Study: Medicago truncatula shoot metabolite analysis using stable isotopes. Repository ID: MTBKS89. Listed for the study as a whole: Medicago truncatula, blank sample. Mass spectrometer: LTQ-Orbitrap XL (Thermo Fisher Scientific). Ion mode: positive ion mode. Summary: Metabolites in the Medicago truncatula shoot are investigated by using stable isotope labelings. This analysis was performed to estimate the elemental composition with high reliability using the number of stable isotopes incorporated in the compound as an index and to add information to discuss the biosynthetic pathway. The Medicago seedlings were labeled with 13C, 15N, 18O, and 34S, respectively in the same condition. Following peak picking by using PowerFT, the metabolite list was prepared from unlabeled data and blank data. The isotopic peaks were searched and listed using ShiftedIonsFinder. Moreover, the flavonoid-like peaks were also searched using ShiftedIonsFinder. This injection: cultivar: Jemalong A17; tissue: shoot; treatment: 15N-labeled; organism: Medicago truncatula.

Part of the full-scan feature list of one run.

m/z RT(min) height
313.071 34.86 4.8e5
747.360 34.86 1.5e5
465.161 34.90 3.6e5
663.284 34.90 2.8e5
447.150 34.90 1.1e5
1051.510 34.94 2.6e5
534.241 34.97 2.7e5
114.392 34.97 1.7e5
963.494 35.13 3.7e5
510.746 35.13 2.9e5
104.613 35.13 2.2e5
490.233 35.13 1.6e5
104.724 35.13 1.2e5
797.469 35.20 6.5e5
1131.560 35.24 1.9e5
102.034 35.28 3.1e5
299.092 35.32 4.7e5
1067.544 35.32 1.3e5
1084.570 35.32 1.2e5
765.370 35.35 1.1e5
199.133 35.47 2.9e5
181.122 35.47 1.2e5
235.169 35.47 1.1e5
658.329 35.51 1.1e5
1117.580 35.59 3.0e5
223.064 35.59 2.7e5
301.071 35.67 5.8e5
118.840 35.67 4.5e5
118.952 35.71 4.8e5
291.196 35.75 2.7e5
118.896 35.75 1.7e5
761.448 35.75 1.3e5
743.437 35.75 1.3e5
1055.542 35.79 2.0e5
615.405 35.79 1.3e5
228.196 35.87 7.1e5
273.254 35.87 1.7e5
119.063 35.91 4.3e5
554.257 35.95 3.4e5
1114.617 35.95 1.3e5
1088.532 35.99 5.8e5
923.501 35.99 5.8e5
1070.600 35.99 2.1e5
1096.518 35.99 1.3e5
267.390 35.99 1.3e5
255.159 36.02 1.6e5
1069.622 36.02 1.1e5
1153.512 36.10 1.1e5
547.317 36.14 1.4e5
167.013 36.21 3.0e5
291.196 36.21 2.4e5
125.986 36.25 2.1e5
102.034 36.35 3.0e5
877.423 36.39 1.5e5
894.449 36.39 1.2e5
1027.512 36.47 4.4e5
266.233 36.68 4.3e5
313.071 36.68 1.5e5
694.402 36.71 6.6e5
677.375 36.71 5.8e5
659.365 36.71 3.5e5
699.357 36.71 3.3e5
497.312 36.71 2.8e5
358.165 36.71 2.5e5
353.269 36.71 1.5e5
515.322 36.71 1.3e5
105.070 36.74 1.7e5
121.065 36.76 1.2e5
233.581 36.79 5.4e5
165.076 36.79 3.7e5
285.134 36.79 3.2e5
105.070 36.79 2.8e5
425.137 36.79 2.5e5
267.123 36.79 2.2e5
489.228 36.79 2.2e5
406.154 36.79 2.1e5
811.311 36.79 2.0e5
281.102 36.79 1.9e5
369.170 36.79 1.9e5
242.586 36.79 1.4e5
222.073 36.79 1.3e5
471.133 36.79 1.2e5
1039.549 36.92 2.0e5
1053.565 36.95 1.2e5
549.080 37.28 1.5e5
1177.542 37.31 3.1e5
597.257 37.31 2.6e5
128.396 37.31 2.5e5
128.507 37.31 1.6e5
694.402 37.39 2.4e5
677.375 37.39 1.7e5
515.322 37.39 1.5e5
699.357 37.39 1.4e5
353.269 37.39 1.2e5
313.071 37.42 3.8e5
387.181 37.57 2.0e5
432.239 37.57 1.9e5
945.483 37.85 1.5e5
599.410 37.89 3.2e5
1087.570 37.93 1.7e5
365.319 37.96 2.2e5
476.278 38.06 3.8e5
330.337 38.06 2.2e5
327.087 38.20 3.7e5
299.092 38.37 1.9e5
281.295 38.61 2.2e5
477.275 38.75 5.0e5
476.278 38.75 1.7e5
329.102 38.88 1.6e5
572.329 39.12 2.7e5
1059.575 39.22 3.6e5
409.384 39.32 1.2e5
257.190 39.55 3.0e5
199.181 39.58 1.8e5
215.158 39.58 1.7e5
663.515 39.68 1.3e5
664.519 39.68 1.3e5
275.201 39.71 5.0e5
521.265 39.77 1.9e5
661.508 39.84 1.1e5
662.512 39.87 1.2e5
103.050 40.07 1.2e5
275.201 40.32 1.5e5
599.410 40.41 6.6e5
343.267 40.45 3.3e5
383.259 40.45 1.1e5
478.294 40.59 4.6e5
259.122 40.59 1.3e5
590.391 40.68 1.3e5
591.388 40.71 3.2e5
532.349 41.04 6.9e5
537.304 41.04 4.1e5
353.269 41.04 3.3e5
277.138 41.04 1.9e5
515.322 41.04 1.2e5
314.342 41.31 3.3e5
478.294 41.37 2.6e5
440.410 41.40 2.2e5
518.325 41.43 6.9e5
804.549 41.58 1.2e5
326.379 41.61 5.1e5
309.327 41.61 1.3e5
532.349 41.64 3.4e5
353.269 41.64 3.1e5
537.304 41.64 2.3e5
515.322 41.64 1.5e5
399.264 41.64 1.1e5
278.248 41.73 1.4e5
170.097 41.97 6.3e5
181.123 42.06 3.6e5
176.083 42.06 1.2e5
804.551 42.14 1.3e5
341.251 42.23 2.4e5
381.244 42.29 1.5e5
540.427 42.32 1.5e5
398.762 42.41 2.3e5
410.763 42.67 2.0e5
836.538 43.02 1.7e5
852.561 43.02 1.4e5
281.157 43.05 1.6e5
301.217 43.19 1.3e5
400.379 43.19 1.2e5
343.227 43.22 1.5e5
835.535 43.31 3.6e5
523.281 43.39 1.8e5
848.502 43.39 1.2e5
813.465 43.39 1.1e5
301.217 43.56 1.3e5
343.227 43.59 1.6e5
293.212 43.62 1.9e5
454.294 43.96 5.8e5
294.243 43.99 1.5e5
759.431 44.05 1.3e5
280.264 44.08 1.3e5
200.201 44.19 2.0e5
481.307 44.19 1.9e5
859.483 44.19 1.1e5
468.442 44.30 3.8e5
969.543 44.56 1.3e5
552.508 44.92 1.1e5
711.497 44.95 2.0e5
969.544 45.01 5.2e5
757.415 45.01 1.2e5
845.504 45.17 2.0e5
861.499 45.20 1.7e5
568.458 45.23 2.5e5
856.543 45.28 1.5e5
577.520 45.31 3.4e5
481.306 45.34 1.2e5
484.385 45.36 1.3e5
757.559 45.44 1.9e5
723.518 45.44 1.4e5
295.227 45.44 1.3e5
235.170 45.47 1.4e5
578.523 45.49 1.4e5
756.555 45.52 4.1e5
575.504 45.52 2.7e5
674.485 45.52 1.3e5
440.359 45.52 1.3e5
805.556 45.52 1.1e5
